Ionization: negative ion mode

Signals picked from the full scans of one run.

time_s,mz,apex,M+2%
552,160.841,3.8e1,-
552,122.895,8.1e0,-
553,125.876,4.1e1,-
553,236.103,2.8e1,-
553,102.948,2.0e1,-
555,173.871,9.7e0,-
555,199.804,2.5e1,-
555,178.980,8.5e0,-
556,159.865,1.6e1,-
556,262.860,9.1e0,-
556,138.869,1.2e1,-
556,207.840,9.1e0,-
556,218.866,8.1e0,-
557,137.008,4.2e1,-
557,122.892,9.0e0,-
557,134.870,6.7e0,-
558,136.875,2.1e1,-
558,162.840,4.5e1,-
558,236.100,1.9e1,-
558,162.982,1.1e1,-
558,414.132,6.1e0,-
559,140.866,6.1e0,-
559,160.846,5.0e1,-
559,168.836,3.8e1,-
560,520.055,1.9e1,-
560,180.863,9.1e0,-
560,163.864,1.0e1,-
560,521.068,8.1e0,-
560,129.869,6.1e0,-
561,127.871,2.7e1,-
561,174.828,2.4e1,-
561,173.866,1.2e1,-
561,102.946,2.3e1,-
561,101.943,8.8e0,-
562,206.974,1.2e1,-
562,511.082,9.1e0,-
562,182.858,9.1e0,-
562,100.931,1.7e1,-
562,405.267,9.1e0,-
563,216.849,8.1e0,-
